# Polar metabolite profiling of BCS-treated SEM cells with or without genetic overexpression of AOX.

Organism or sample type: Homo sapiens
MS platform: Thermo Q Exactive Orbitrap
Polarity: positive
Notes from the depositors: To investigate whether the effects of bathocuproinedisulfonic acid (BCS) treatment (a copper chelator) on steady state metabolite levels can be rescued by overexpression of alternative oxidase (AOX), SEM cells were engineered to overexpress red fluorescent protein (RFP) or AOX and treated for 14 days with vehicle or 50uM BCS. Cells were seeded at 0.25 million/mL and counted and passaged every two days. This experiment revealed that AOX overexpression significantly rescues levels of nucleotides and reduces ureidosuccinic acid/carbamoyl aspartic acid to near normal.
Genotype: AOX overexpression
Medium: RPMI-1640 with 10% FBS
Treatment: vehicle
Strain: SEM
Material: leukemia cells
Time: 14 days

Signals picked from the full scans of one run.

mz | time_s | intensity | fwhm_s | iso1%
570.843 | 1079 | 5.1e6 | 23 | -
464.880 | 1079 | 4.5e6 | 28 | -
654.825 | 1079 | 4.2e6 | 23 | 14
354.893 | 1079 | 3.0e6 | 25 | -
822.787 | 1079 | 2.2e6 | 22 | 14
906.769 | 1079 | 2.2e6 | 22 | 14
696.813 | 1079 | 1.2e6 | 23 | -
687.794 | 1079 | 1.0e6 | 23 | -
833.779 | 1079 | 9.7e5 | 19 | 14
499.826 | 1079 | 9.1e5 | 23 | -
709.777 | 1079 | 7.6e5 | 19 | -
948.756 | 1079 | 6.8e5 | 12 | -
897.750 | 1079 | 6.0e5 | 18 | -
128.953 | 1080 | 2.8e8 | 31 | 1
234.917 | 1080 | 9.7e7 | 31 | 2
274.909 | 1080 | 9.2e7 | 29 | 3
340.880 | 1080 | 5.2e7 | 28 | 4
380.872 | 1080 | 3.6e7 | 26 | 4
168.945 | 1080 | 3.3e7 | 31 | 2
446.844 | 1080 | 2.7e7 | 26 | -
552.810 | 1080 | 1.6e7 | 23 | 6
318.898 | 1080 | 1.4e7 | 29 | -
658.770 | 1080 | 7.7e6 | 22 | 8
592.800 | 1080 | 6.7e6 | 22 | -
530.827 | 1080 | 6.6e6 | 25 | 7
508.845 | 1080 | 6.5e6 | 23 | 7
636.787 | 1080 | 5.9e6 | 22 | -
676.803 | 1080 | 4.3e6 | 23 | -
420.865 | 1080 | 3.7e6 | 25 | 5
764.729 | 1080 | 3.1e6 | 23 | -
804.752 | 1080 | 2.9e6 | 22 | 12
698.758 | 1080 | 2.6e6 | 22 | 10
526.882 | 1080 | 2.5e6 | 26 | 8
826.733 | 1080 | 1.9e6 | 22 | 15
928.753 | 1080 | 1.8e6 | 22 | 12
954.675 | 1080 | 1.3e6 | 22 | 14
707.804 | 1080 | 1.3e6 | 20 | 12
800.804 | 1080 | 1.2e6 | 22 | 12
541.818 | 1080 | 1.1e6 | 23 | -
711.749 | 1080 | 1.1e6 | 20 | 13
656.798 | 1080 | 1.0e6 | 22 | -
634.814 | 1080 | 9.6e5 | 25 | -
875.767 | 1080 | 9.4e5 | 19 | -
623.823 | 1080 | 9.2e5 | 26 | -
729.787 | 1080 | 8.8e5 | 19 | -
886.758 | 1080 | 8.2e5 | 18 | -
448.848 | 1080 | 8.2e5 | 22 | -
917.761 | 1080 | 8.1e5 | 20 | 18
519.837 | 1080 | 8.1e5 | 23 | -
612.832 | 1080 | 8.1e5 | 22 | -
685.821 | 1080 | 7.8e5 | 22 | -
866.752 | 1080 | 7.5e5 | 22 | -
811.795 | 1080 | 7.0e5 | 20 | -
740.779 | 1080 | 6.7e5 | 15 | -
731.746 | 1080 | 6.5e5 | 22 | -
970.739 | 1080 | 5.9e5 | 16 | -
296.916 | 1082 | 6.3e6 | 31 | 5
782.767 | 1082 | 2.9e6 | 22 | 10
632.842 | 1082 | 2.8e6 | 25 | 10
548.865 | 1082 | 2.2e6 | 26 | 9
358.891 | 1082 | 1.8e6 | 26 | -
718.796 | 1082 | 1.2e6 | 20 | -
910.716 | 1082 | 8.8e5 | 19 | 21
594.800 | 1082 | 8.4e5 | 20 | -
561.825 | 1082 | 8.3e5 | 22 | -
583.807 | 1082 | 8.1e5 | 18 | -
864.775 | 1082 | 7.9e5 | 19 | -
358.916 | 1082 | 6.1e5 | 28 | -
486.837 | 1083 | 1.7e7 | 25 | 5
380.897 | 1083 | 2.4e6 | 28 | -
760.784 | 1083 | 1.8e6 | 22 | -
844.764 | 1083 | 1.5e6 | 20 | -
678.761 | 1083 | 1.1e6 | 25 | -
581.835 | 1083 | 1.0e6 | 23 | -
667.789 | 1083 | 1.0e6 | 19 | -
791.785 | 1083 | 9.6e5 | 19 | -
968.767 | 1083 | 9.2e5 | 23 | -
959.749 | 1083 | 8.0e5 | 19 | -
855.757 | 1083 | 6.9e5 | 19 | -
976.659 | 1083 | 6.2e5 | 19 | -
424.862 | 1085 | 1.1e7 | 26 | -
208.938 | 1085 | 8.7e6 | 31 | 2
698.785 | 1085 | 4.4e6 | 23 | -
720.769 | 1085 | 3.3e6 | 23 | -
252.927 | 1085 | 3.1e6 | 29 | -
738.806 | 1085 | 2.2e6 | 23 | -
128.948 | 1085 | 2.1e6 | 26 | -
605.790 | 1085 | 1.6e6 | 20 | 8
950.729 | 1085 | 1.4e6 | 19 | 15
447.847 | 1085 | 1.4e6 | 25 | -
990.751 | 1085 | 1.2e6 | 22 | 20
625.780 | 1085 | 1.1e6 | 20 | -
884.786 | 1085 | 1.1e6 | 23 | -
932.698 | 1085 | 1.1e6 | 20 | -
342.884 | 1085 | 1.0e6 | 28 | -
665.816 | 1085 | 1.0e6 | 23 | 27
780.794 | 1085 | 9.8e5 | 20 | 17
870.693 | 1085 | 9.1e5 | 23 | -
802.777 | 1085 | 8.8e5 | 15 | -
848.710 | 1085 | 8.6e5 | 23 | -
727.814 | 1085 | 8.0e5 | 22 | -
610.859 | 1085 | 7.6e5 | 25 | -
769.802 | 1085 | 7.4e5 | 22 | -
234.905 | 1085 | 7.3e5 | 31 | -
128.914 | 1085 | 7.2e5 | 22 | -
274.894 | 1085 | 7.1e5 | 28 | -
771.775 | 1085 | 6.9e5 | 22 | -
554.810 | 1085 | 6.8e5 | 16 | -
742.751 | 1086 | 1.7e6 | 23 | 14
276.913 | 1086 | 1.3e6 | 31 | -
603.817 | 1086 | 9.3e5 | 22 | -
645.806 | 1086 | 7.8e5 | 23 | -
813.769 | 1086 | 6.6e5 | 22 | -
550.837 | 1086 | 6.4e5 | 25 | -
749.792 | 1088 | 9.4e5 | 23 | -
316.919 | 1088 | 6.4e5 | 18 | -
157.083 | 1088 | 5.9e5 | 29 | -
128.949 | 1091 | 9.6e5 | 26 | -
88.075 | 1096 | 7.2e5 | 129 | -
135.101 | 1101 | 5.9e5 | 857 | -
74.096 | 1104 | 9.5e5 | 98 | -
396.846 | 1105 | 9.1e5 | 9 | -
250.891 | 1107 | 3.5e6 | 12 | 2
290.883 | 1107 | 2.4e6 | 11 | 2
356.854 | 1107 | 1.2e6 | 12 | 4
144.927 | 1108 | 1.6e7 | 14 | 1
184.919 | 1108 | 1.8e6 | 12 | -
162.899 | 1110 | 9.1e5 | 6 | -
266.865 | 1112 | 1.8e6 | 9 | 3
78.955 | 1112 | 1.7e6 | 17 | -
306.857 | 1112 | 1.0e6 | 9 | -
200.893 | 1113 | 1.1e6 | 11 | -
322.830 | 1113 | 6.7e5 | 11 | -
160.901 | 1115 | 1.1e7 | 17 | 1
282.838 | 1115 | 1.2e6 | 14 | 2
178.873 | 1118 | 1.9e6 | 8 | -
216.867 | 1118 | 7.4e5 | 17 | -
298.812 | 1119 | 1.0e6 | 19 | -
176.875 | 1121 | 8.6e6 | 19 | -
94.929 | 1121 | 3.6e6 | 11 | -
94.929 | 1125 | 3.4e6 | 14 | -
128.953 | 1133 | 6.3e5 | 6 | -
118.086 | 1174 | 1.4e6 | 100 | -
128.953 | 1175 | 1.0e6 | 52 | -
212.095 | 1199 | 1.4e6 | 100 | -
